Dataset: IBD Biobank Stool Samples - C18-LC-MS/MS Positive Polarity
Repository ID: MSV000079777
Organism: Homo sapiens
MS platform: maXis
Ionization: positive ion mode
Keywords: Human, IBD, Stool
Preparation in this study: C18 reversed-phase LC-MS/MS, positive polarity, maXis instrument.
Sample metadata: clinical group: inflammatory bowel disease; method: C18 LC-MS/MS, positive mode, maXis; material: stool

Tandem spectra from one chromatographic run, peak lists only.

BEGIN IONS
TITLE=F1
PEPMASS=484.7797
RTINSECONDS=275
133.0863 81
197.1254 57
206.1141 49
233.0662 60
237.0610 64
277.1801 45
305.1557 45
336.2229 51
349.1828 100
393.2055 95
405.2095 55
462.2392 72
462.7424 52
481.2582 93
END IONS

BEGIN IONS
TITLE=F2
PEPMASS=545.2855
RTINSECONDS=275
110.0695 17
171.1172 14
177.1111 16
180.0995 13
201.1220 13
218.0958 14
305.1582 19
349.1794 24
420.2115 17
520.7709 15
542.2750 57
542.7836 36
543.2821 41
545.2833 100
END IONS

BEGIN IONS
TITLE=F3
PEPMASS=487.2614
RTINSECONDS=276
120.0812 23
133.0877 22
183.1150 15
201.1230 15
303.0929 16
305.1601 20
393.2112 14
437.2340 19
449.2365 16
450.2320 22
484.2585 52
484.7557 42
485.7584 16
487.2632 100
END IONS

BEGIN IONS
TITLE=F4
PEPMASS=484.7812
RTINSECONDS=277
110.0714 91
156.0753 75
177.1076 100
180.0974 73
206.1126 75
215.1458 73
216.1890 69
245.1893 61
333.1523 84
343.1700 86
349.1807 79
405.2088 63
437.2297 62
462.2566 61
END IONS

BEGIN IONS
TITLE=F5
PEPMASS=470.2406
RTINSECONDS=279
99.0398 13
120.0784 16
133.0854 11
136.0791 15
163.0941 10
204.0002 9
241.0564 10
328.1034 16
346.1130 27
347.1096 11
357.1248 26
358.1297 9
467.7301 20
470.2397 100
END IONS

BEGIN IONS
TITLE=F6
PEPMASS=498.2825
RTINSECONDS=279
129.1013 28
133.0849 100
177.1111 25
221.1378 24
229.1533 38
361.1776 33
375.1956 26
393.2063 43
405.2109 26
437.2335 37
449.2329 38
467.7311 19
481.2639 32
493.2591 31
END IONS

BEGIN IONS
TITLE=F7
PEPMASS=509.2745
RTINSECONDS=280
133.0832 6
142.0377 7
177.1143 4
217.1025 7
263.1440 5
328.1209 5
361.1787 5
393.2065 7
481.2607 9
493.2576 7
506.2638 19
506.7707 23
507.7740 5
509.2743 100
END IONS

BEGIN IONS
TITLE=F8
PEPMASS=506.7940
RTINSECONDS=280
133.0868 68
159.0865 74
166.0822 55
187.1065 49
233.0635 60
305.1609 58
323.2674 46
393.2040 83
405.2067 83
437.2354 100
440.7243 73
449.2347 50
481.2752 54
484.2511 66
END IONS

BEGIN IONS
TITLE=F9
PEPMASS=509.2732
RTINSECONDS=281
129.1015 17
130.0874 19
159.0917 16
166.0859 15
188.0702 12
235.1215 18
286.1344 17
305.1558 18
393.2082 20
506.2610 45
506.7794 16
507.2673 21
507.3210 16
509.2721 100
END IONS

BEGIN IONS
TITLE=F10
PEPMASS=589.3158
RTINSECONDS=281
130.1040 6
133.0870 13
177.1145 7
231.0973 6
243.1261 5
261.1276 6
349.1836 6
349.2093 7
520.7732 5
564.2796 6
586.3010 17
586.8004 28
587.3038 13
589.3099 100
END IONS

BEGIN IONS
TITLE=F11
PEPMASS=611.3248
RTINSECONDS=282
129.1015 13
133.0848 12
189.1267 16
217.1280 14
238.9991 11
261.1277 11
343.1687 12
349.1832 14
393.2076 13
437.2337 13
608.3077 32
608.8139 14
609.3231 18
611.3253 100
END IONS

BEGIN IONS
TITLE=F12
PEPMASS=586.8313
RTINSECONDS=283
129.1009 43
133.0863 100
136.0727 38
137.0598 43
195.1206 53
217.1070 37
261.1335 39
305.1564 51
349.1848 83
393.2129 90
437.2329 68
453.2094 43
542.2667 37
564.2916 39
END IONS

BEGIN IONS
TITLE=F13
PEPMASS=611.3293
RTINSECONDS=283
133.0849 30
137.0599 17
261.1322 23
287.1426 17
344.1758 24
417.0039 14
437.2352 19
481.2624 14
597.8026 14
608.3162 17
608.8228 20
609.3235 47
609.8292 15
611.3268 100
END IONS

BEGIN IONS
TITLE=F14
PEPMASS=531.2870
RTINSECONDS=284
116.0709 7
133.0841 8
136.0718 10
177.1123 8
286.1445 8
393.2078 14
394.2077 9
405.2020 7
506.7805 8
525.2949 10
528.2769 36
528.7798 21
529.2763 8
531.2863 100
END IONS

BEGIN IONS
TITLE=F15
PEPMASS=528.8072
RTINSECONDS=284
110.0725 50
133.0836 100
177.1132 60
180.0438 43
183.1096 55
261.1299 71
277.0953 46
305.1537 81
361.1828 71
405.2085 47
437.2374 81
438.2371 82
481.2620 70
506.2664 49
END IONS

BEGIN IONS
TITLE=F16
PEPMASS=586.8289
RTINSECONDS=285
89.0601 62
111.0432 91
133.0852 100
155.1181 56
177.1114 83
195.1240 48
217.1072 50
243.1202 65
277.0949 56
303.1411 57
305.1583 56
437.2360 72
481.2600 64
521.2574 49
END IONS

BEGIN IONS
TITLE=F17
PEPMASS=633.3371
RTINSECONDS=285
129.1017 12
133.0838 24
137.0608 10
140.0688 12
177.1091 11
180.1049 11
265.1312 12
376.2008 9
437.2338 18
478.1269 10
630.3293 35
630.8351 13
631.3259 31
633.3372 100
END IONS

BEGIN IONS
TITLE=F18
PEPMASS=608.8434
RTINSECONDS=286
133.0851 55
155.0742 13
177.1101 23
217.1033 15
269.1366 21
343.1641 100
344.1686 25
349.1793 28
393.2086 26
437.2312 26
481.2608 20
525.2899 12
586.3043 29
607.3097 18
END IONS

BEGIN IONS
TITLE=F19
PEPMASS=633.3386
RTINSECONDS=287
133.0862 13
152.0657 21
159.0904 14
177.1118 13
215.0912 11
217.1083 13
359.2342 13
393.2076 14
437.2347 14
608.3289 12
630.3313 15
630.8302 16
631.3298 17
633.3360 100
END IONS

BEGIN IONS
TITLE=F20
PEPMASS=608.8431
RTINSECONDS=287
133.0844 41
137.0574 18
177.1125 19
217.1053 18
261.1291 20
277.0941 20
343.1630 100
344.1647 23
345.1648 16
349.1840 26
393.2093 31
437.2346 33
464.2259 22
607.3105 22
END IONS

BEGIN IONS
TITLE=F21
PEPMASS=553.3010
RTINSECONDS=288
133.0827 10
136.0727 8
142.0354 10
183.1502 9
251.0750 9
349.1790 7
361.1830 7
394.2079 7
481.2652 8
537.2827 7
550.2943 9
550.7902 28
551.2977 11
553.3010 100
END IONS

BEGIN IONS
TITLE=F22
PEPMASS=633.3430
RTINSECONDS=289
133.0850 18
177.1128 6
261.1317 6
287.1447 6
305.1589 7
332.1702 6
343.1636 11
437.2332 11
609.3145 6
630.3267 17
630.8306 27
631.3363 20
631.8281 10
633.3372 100
END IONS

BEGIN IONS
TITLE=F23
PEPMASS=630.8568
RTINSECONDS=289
133.0854 100
155.0679 32
175.0964 20
177.1123 38
217.1049 33
261.1304 55
341.0643 16
343.1668 16
349.1826 16
394.2061 17
437.2363 38
481.2618 38
525.2894 18
565.2844 22
END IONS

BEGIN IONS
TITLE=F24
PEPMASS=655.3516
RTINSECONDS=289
110.0720 12
132.0818 13
133.0858 21
155.0647 12
159.0898 11
166.0588 12
173.0808 10
371.2239 16
393.2098 17
437.2272 13
652.3467 17
652.8398 14
653.3423 18
655.3496 100
END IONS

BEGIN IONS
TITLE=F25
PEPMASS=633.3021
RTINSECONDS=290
133.0765 7
305.1378 8
343.1452 48
344.1474 10
349.1595 6
393.1887 7
437.2079 12
466.2033 6
481.2289 6
630.2903 19
630.7941 25
631.2979 24
631.7953 8
633.3000 100
END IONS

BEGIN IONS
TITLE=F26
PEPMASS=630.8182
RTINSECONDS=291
133.0775 73
177.1026 100
199.0847 42
221.1241 38
261.1142 34
277.0820 34
305.1379 59
343.1456 59
349.1633 38
393.1840 39
415.1670 42
437.2155 92
481.2313 54
525.2504 38
END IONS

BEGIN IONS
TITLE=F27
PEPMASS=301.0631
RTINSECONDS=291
106.0223 38
110.0664 8
120.0768 13
120.1378 8
124.0310 100
125.0324 10
149.0305 8
150.0977 8
167.0265 8
169.0644 8
180.0897 14
197.9945 9
239.9922 10
275.1565 8
END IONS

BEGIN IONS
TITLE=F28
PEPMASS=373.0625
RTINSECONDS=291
97.0367 4
104.0438 9
132.0718 4
150.0452 100
151.0490 23
189.0636 5
222.0814 4
228.0571 5
234.0222 6
244.0820 4
258.9562 4
325.0807 4
331.2017 5
373.0624 19
END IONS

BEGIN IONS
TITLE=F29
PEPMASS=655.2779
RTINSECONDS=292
133.0679 63
155.0499 33
177.0883 26
261.0987 42
305.1193 33
349.1393 29
375.1509 27
393.1584 33
419.1747 26
437.1739 33
630.2510 30
652.2616 98
652.7607 100
653.2629 97
END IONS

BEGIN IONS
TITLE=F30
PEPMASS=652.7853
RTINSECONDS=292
133.0687 100
155.0491 34
177.0888 70
217.0774 49
243.0890 34
261.0959 48
305.1193 43
349.1364 79
393.1592 62
437.1814 68
481.1953 37
486.6807 30
607.0345 31
630.2433 35
END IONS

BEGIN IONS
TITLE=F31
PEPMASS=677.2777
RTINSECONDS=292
120.0636 8
133.0674 35
177.0887 7
329.1423 8
393.1641 11
419.1822 8
437.1769 13
438.1853 8
478.1635 7
482.2068 12
674.2691 25
674.7709 23
675.2693 18
677.2757 100
END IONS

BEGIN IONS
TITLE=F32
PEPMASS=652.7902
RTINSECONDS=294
133.0699 97
155.0540 33
173.0581 29
177.0924 42
199.0732 41
277.0601 30
305.1217 34
327.1609 41
349.1364 48
393.1600 100
437.1805 60
437.2249 30
481.2020 40
525.2209 44
END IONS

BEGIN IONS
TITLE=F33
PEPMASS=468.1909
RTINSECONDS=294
110.0593 4
180.0780 4
225.1067 6
271.1051 4
282.0924 5
285.1227 32
286.1284 4
343.1208 23
343.1643 7
344.1288 100
345.1362 16
346.0693 3
346.1354 9
468.1880 13
END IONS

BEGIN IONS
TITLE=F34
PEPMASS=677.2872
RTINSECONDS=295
133.0688 39
134.0740 8
135.0608 9
155.0512 11
177.0900 10
199.0756 13
239.1178 10
481.1973 8
525.2177 8
674.2711 22
674.7783 14
675.2750 18
675.7728 18
677.2809 100
END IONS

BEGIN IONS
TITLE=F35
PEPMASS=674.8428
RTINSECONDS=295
133.0779 100
137.0491 34
155.0616 36
177.1019 93
217.0904 65
243.1047 42
261.1117 35
305.1380 45
327.1837 37
331.1591 42
349.1648 45
393.1862 49
437.2070 54
481.2322 61
END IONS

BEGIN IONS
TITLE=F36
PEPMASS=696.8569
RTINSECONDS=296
133.0767 93
136.0674 41
137.0509 36
177.1037 70
217.0938 38
245.0991 34
327.1769 28
349.1690 41
393.1831 57
437.2102 100
438.2125 29
481.2325 61
663.2786 36
674.8020 28
END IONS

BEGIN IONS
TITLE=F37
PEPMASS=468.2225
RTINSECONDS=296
110.0655 8
121.0804 8
133.0771 8
156.0687 8
166.0471 6
191.1125 6
207.0378 7
240.0934 7
276.1078 7
343.1459 21
344.1530 100
345.1562 23
466.2592 7
468.2180 10
END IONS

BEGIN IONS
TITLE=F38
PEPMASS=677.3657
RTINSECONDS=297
133.0856 8
155.0736 4
261.1308 4
305.1561 4
349.1832 6
393.2087 7
437.2343 10
481.2644 7
569.3115 5
674.3550 24
674.8566 10
675.3576 10
675.8627 5
677.3632 100
END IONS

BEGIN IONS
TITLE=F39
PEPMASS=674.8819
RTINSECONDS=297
133.0850 72
134.0892 31
144.0802 27
155.0696 54
177.1117 100
199.0961 27
261.1299 28
349.1824 69
393.2081 56
437.2390 42
481.2675 27
482.2597 24
525.2855 50
591.3069 31
END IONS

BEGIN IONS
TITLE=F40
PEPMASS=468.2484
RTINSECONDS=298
271.1437 7
272.1512 4
285.1589 26
286.1640 7
343.1631 21
344.1723 100
345.1754 21
346.1800 4
468.2468 6
END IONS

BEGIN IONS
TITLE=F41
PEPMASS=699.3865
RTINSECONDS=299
131.0727 4
133.0847 25
134.0894 6
155.0668 7
177.1103 8
305.1537 6
349.1824 5
393.2045 5
437.2324 10
481.2575 6
696.3672 28
696.8704 19
697.3699 27
699.3764 100
END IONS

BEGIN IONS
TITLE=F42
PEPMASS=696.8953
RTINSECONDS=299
133.0843 100
166.0921 38
177.1125 49
199.0940 34
217.1015 50
261.1291 44
287.1486 52
305.1541 28
349.1821 48
393.2101 61
437.2285 32
481.2608 30
525.2826 30
526.2888 34
END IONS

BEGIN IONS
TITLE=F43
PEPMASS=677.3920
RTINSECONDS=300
111.0454 11
133.0848 100
137.0574 12
155.0674 19
175.0994 19
177.1109 34
199.0988 31
243.1191 13
269.1303 12
287.1478 12
331.1713 12
674.3676 11
674.8643 19
675.3555 13
END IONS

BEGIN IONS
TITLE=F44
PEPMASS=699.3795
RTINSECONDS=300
133.0857 9
177.1111 10
217.1027 5
243.1216 4
305.1557 4
349.1799 9
393.2094 6
437.2353 5
481.2609 5
696.3685 16
696.8680 9
697.3669 11
697.8784 5
699.3737 100
END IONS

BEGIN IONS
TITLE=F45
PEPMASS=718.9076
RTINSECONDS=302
106.0274 19
131.0691 21
133.0856 100
137.0587 26
155.0699 26
177.1105 43
199.0936 25
261.1311 28
287.1467 20
303.1412 20
349.1832 28
393.2093 29
437.2359 33
481.2619 22
END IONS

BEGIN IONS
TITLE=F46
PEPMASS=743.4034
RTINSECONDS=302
133.0847 32
177.1125 13
180.1014 10
221.1372 11
225.1084 13
240.1081 9
305.1560 9
393.2106 15
569.3128 11
613.3770 9
740.3931 45
740.9001 22
741.3891 12
743.4044 100
END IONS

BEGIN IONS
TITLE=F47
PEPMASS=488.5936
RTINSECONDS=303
129.1016 81
133.0885 69
155.0835 59
156.0734 74
158.1232 62
159.0519 60
159.0910 90
189.0442 74
199.0993 66
233.0677 78
277.0936 65
407.1666 60
437.2343 77
481.2655 100
END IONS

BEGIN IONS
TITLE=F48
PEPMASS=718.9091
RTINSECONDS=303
133.0870 100
177.1129 31
199.0998 25
217.1063 23
261.1270 24
305.1551 54
349.1826 42
393.2094 34
437.2351 39
481.2610 43
525.2879 49
526.2897 25
569.3217 28
697.3585 23
END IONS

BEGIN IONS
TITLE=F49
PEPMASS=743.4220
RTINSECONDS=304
133.0871 79
155.0677 36
177.1115 45
349.1836 28
393.2095 25
437.2370 30
438.2397 25
482.2600 26
525.2906 29
593.3059 24
740.3981 100
740.8940 41
741.3985 35
741.8956 35
END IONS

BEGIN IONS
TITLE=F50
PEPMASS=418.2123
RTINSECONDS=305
120.0794 3
235.1206 12
249.1370 8
250.1412 7
294.1358 100
295.1382 22
418.2118 5
END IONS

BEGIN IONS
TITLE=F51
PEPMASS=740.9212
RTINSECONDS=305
131.0717 28
133.0871 100
137.0565 31
177.1101 63
217.1045 33
261.1288 35
287.1466 25
305.1599 60
349.1801 34
393.2070 41
437.2415 55
481.2623 37
525.2849 38
569.3179 27
END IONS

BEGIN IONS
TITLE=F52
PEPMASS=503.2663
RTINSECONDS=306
124.0721 75
218.1046 54
233.0682 86
249.0481 62
254.1099 69
268.0900 66
305.1552 69
393.2028 62
425.1360 58
437.2329 89
481.2584 84
482.2675 100
501.2626 100
501.5944 54
END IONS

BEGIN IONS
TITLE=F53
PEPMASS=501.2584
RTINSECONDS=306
137.0544 50
144.0760 73
166.0844 52
177.1093 70
180.1000 49
207.0517 63
236.0796 58
261.1284 55
269.1126 54
349.1832 100
359.2626 60
437.2322 71
481.2703 65
501.2587 89
END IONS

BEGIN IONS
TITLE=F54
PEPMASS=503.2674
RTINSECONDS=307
133.0879 100
166.0844 48
180.1002 52
215.1177 50
233.0662 83
251.0790 76
277.0995 53
305.1513 60
337.2098 48
349.1865 70
381.1675 52
437.2349 48
481.2579 65
501.2552 89
END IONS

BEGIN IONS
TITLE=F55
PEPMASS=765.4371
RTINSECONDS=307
133.0853 97
175.0941 38
177.1115 77
220.0699 38
243.1202 34
305.1532 34
393.2113 69
437.2346 39
482.2565 38
525.2875 39
762.4085 84
762.9075 100
763.4156 58
763.9161 60
END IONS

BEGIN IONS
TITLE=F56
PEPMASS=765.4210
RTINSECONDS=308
133.0851 34
135.0705 6
177.1116 9
305.1546 12
393.2053 12
481.2600 9
525.2838 9
526.2917 7
569.3062 6
762.4114 29
762.9130 20
763.4055 15
763.9165 7
765.4172 100
END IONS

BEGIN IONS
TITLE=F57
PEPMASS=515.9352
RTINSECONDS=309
133.0845 100
134.0859 60
177.1113 64
223.0820 53
233.0682 54
251.0788 63
261.1319 59
282.1318 57
393.2048 71
423.1925 53
437.2336 75
481.2596 67
489.7512 62
515.9341 91
END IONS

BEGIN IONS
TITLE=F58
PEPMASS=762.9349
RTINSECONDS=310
111.0437 36
131.0725 30
133.0859 100
155.0734 45
175.0988 42
177.1128 80
178.1116 42
261.1343 49
287.1490 32
393.2088 43
437.2341 50
481.2584 49
525.2835 43
569.3107 45
END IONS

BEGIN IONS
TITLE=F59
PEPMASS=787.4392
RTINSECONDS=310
133.0859 18
144.0728 10
177.1125 18
178.1186 10
287.1474 10
375.1939 10
437.2292 12
481.2589 17
525.2844 12
784.4150 10
784.9229 25
785.4307 13
785.9160 10
787.4288 100
END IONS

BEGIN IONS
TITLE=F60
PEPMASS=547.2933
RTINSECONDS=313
129.1007 40
163.0271 24
233.0697 26
277.0980 28
305.1619 29
349.1781 37
393.2059 35
437.2355 44
438.2286 26
481.2581 100
482.2623 28
525.2885 56
545.2877 34
545.6105 32
END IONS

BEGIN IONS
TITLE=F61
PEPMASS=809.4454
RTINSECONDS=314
120.0802 10
133.0859 12
163.0322 7
177.1111 13
197.1260 7
349.1890 12
437.2325 9
463.2523 7
481.2502 7
525.2921 8
806.4328 11
806.9313 12
807.4360 8
809.4449 100
END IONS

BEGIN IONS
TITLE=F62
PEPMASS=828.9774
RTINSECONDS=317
129.1029 100
133.0865 57
136.0820 42
177.1102 48
187.1441 31
213.0876 38
215.1393 34
221.1352 63
244.1265 32
349.1823 50
353.2128 34
419.2303 38
491.0717 36
525.2852 43
END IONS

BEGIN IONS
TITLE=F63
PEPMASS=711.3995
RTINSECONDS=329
129.1019 33
136.0745 19
171.1479 15
199.1801 59
200.1842 16
215.1386 17
226.1185 15
227.1738 100
228.1776 38
256.1451 16
312.2258 16
326.2425 55
376.2183 16
417.7188 20
END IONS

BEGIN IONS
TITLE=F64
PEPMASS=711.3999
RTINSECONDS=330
124.0361 20
129.1008 46
136.0747 21
171.1444 32
199.1803 82
213.1583 17
227.1743 100
263.1398 19
312.2283 17
326.2436 53
327.2502 18
385.1879 22
397.3169 23
499.2476 17
END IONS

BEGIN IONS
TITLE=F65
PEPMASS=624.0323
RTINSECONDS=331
393.9692 4
455.9894 4
475.9932 4
477.9871 6
540.0051 15
558.0159 5
622.0292 100
624.0319 3
END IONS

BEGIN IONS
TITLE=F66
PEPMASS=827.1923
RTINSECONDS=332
106.0284 100
122.0232 16
124.0375 16
129.1018 22
133.0870 12
136.0757 11
185.0895 9
229.0595 15
240.1307 10
245.0558 15
337.0765 10
476.1088 9
704.1605 14
827.1941 81
END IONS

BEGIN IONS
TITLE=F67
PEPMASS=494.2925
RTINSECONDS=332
106.0283 6
124.0430 7
313.2117 3
321.2106 3
331.2145 3
343.1639 3
396.3272 53
397.3277 22
414.3358 100
415.3383 44
416.3399 6
417.3374 4
494.2933 26
END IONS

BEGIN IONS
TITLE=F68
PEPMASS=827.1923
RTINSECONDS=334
106.0279 100
122.0232 30
124.0357 23
129.1019 52
133.0867 36
180.1032 23
187.1399 31
213.0848 28
215.1376 24
306.0938 37
313.1773 25
476.1023 39
704.1628 25
827.1933 72
END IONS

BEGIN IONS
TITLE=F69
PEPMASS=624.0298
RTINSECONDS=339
393.9698 5
475.9908 5
477.9889 7
540.0035 16
558.0147 6
622.0287 100
624.0317 4
END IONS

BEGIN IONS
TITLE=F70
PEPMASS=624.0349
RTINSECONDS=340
393.9688 4
415.9717 4
475.9916 4
477.9889 7
540.0048 15
558.0154 5
622.0289 100
END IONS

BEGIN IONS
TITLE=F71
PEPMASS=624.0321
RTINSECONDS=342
393.9691 3
413.9766 3
455.9838 6
477.9871 5
540.0052 14
558.0161 5
622.0287 100
END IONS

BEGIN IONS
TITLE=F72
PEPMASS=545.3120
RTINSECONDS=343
106.0275 18
271.1445 61
272.1469 18
275.1202 20
297.1629 42
298.1643 34
404.1978 22
406.2096 38
407.2231 24
419.2186 23
420.2232 41
421.2351 100
422.2391 46
545.3124 38
END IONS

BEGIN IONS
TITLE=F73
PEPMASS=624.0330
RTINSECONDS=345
393.9700 3
475.9918 4
477.9894 4
540.0059 13
558.0187 4
622.0289 100
END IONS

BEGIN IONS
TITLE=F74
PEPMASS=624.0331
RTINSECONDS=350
393.9688 4
413.9762 3
477.9873 4
540.0051 12
558.0155 5
622.0292 100
END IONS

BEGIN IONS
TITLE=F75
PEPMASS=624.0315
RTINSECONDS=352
393.9684 4
413.9786 4
455.9868 4
475.9940 4
477.9880 5
540.0052 12
558.0159 4
622.0293 100
END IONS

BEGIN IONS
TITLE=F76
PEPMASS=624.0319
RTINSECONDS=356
393.9710 4
413.9776 4
455.9883 4
475.9920 5
477.9872 9
540.0042 19
558.0135 6
622.0292 100
END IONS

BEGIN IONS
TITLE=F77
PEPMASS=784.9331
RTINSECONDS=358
136.0738 15
171.1515 12
199.1443 24
199.1793 40
200.1811 15
227.1735 100
228.1762 27
233.1232 12
326.2438 54
327.2485 24
425.3130 18
491.2480 16
543.3547 12
572.7756 16
END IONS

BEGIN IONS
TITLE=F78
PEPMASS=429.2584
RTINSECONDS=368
120.0818 14
173.1358 15
218.0196 14
226.1894 15
233.8677 14
241.1014 14
267.1147 14
287.1342 17
311.8307 16
317.1701 20
353.2496 20
372.2406 17
427.2140 15
429.2585 100
END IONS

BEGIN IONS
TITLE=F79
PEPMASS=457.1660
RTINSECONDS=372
103.0532 15
116.0623 8
117.0722 21
166.0872 12
167.0838 16
181.0997 13
182.0947 24
207.1142 8
210.0901 8
211.1093 40
238.1219 100
239.1252 20
268.1316 66
269.1365 11
END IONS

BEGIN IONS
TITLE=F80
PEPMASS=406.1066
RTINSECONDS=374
106.0298 82
107.0319 6
124.0409 100
125.0427 13
185.0709 4
229.0605 12
END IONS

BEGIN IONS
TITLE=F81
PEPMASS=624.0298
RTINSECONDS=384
393.9708 4
455.9879 4
475.9901 4
477.9881 6
540.0037 14
558.0145 5
622.0280 100
624.0350 3
END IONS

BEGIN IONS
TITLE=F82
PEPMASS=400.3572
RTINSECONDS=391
152.0784 4
166.0841 6
167.0671 4
180.1043 7
214.9488 4
232.1231 4
260.0893 5
299.2228 4
313.0640 4
329.1772 6
339.2121 4
393.9714 5
398.3416 36
400.3565 100
END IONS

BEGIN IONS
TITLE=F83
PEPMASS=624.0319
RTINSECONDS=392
393.9705 4
455.9883 4
475.9938 3
477.9879 5
540.0068 12
558.0153 4
622.0289 100
END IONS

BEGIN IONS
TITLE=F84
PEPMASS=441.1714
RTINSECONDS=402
117.0709 5
193.1019 4
195.1172 5
196.1105 27
197.1166 6
224.1081 3
252.1388 100
253.1399 17
275.0673 3
END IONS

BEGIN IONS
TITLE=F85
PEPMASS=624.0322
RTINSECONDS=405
393.9693 4
455.9872 5
475.9929 4
477.9873 6
540.0048 12
558.0179 6
622.0292 100
END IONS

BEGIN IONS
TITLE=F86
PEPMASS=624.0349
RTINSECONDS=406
393.9728 4
477.9896 6
540.0063 12
558.0165 4
622.0285 100
END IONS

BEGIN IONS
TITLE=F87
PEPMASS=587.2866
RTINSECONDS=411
153.0899 13
255.2108 13
299.1403 100
301.1452 15
307.2037 14
343.1623 25
370.6620 14
406.0923 14
440.2209 15
456.2236 14
464.2080 17
511.1833 16
569.2352 13
587.2890 64
END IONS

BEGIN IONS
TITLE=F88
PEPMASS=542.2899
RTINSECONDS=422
102.0687 12
103.0375 14
120.0788 11
162.1118 100
190.1040 10
339.1687 18
371.0833 10
372.2022 10
381.1801 16
442.2073 10
445.2180 13
461.2000 12
463.2385 16
483.2178 13
END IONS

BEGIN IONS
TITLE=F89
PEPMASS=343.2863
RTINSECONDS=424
108.8766 13
121.1137 14
136.1183 13
139.0466 12
143.0788 11
145.0148 17
205.0360 13
239.2582 11
240.2257 100
241.2280 19
241.2608 13
250.0742 11
299.1780 13
329.6818 13
END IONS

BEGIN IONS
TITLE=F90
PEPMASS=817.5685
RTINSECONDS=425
337.2456 5
355.2575 100
356.2601 26
357.2624 3
373.2675 61
374.2701 14
END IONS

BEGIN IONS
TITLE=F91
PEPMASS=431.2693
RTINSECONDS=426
185.1265 2
213.1615 2
227.1808 2
319.2356 2
338.2415 2
355.2540 11
356.2581 9
357.2630 3
386.2147 2
393.1997 2
411.2118 3
412.2176 3
429.2234 4
431.2689 100
END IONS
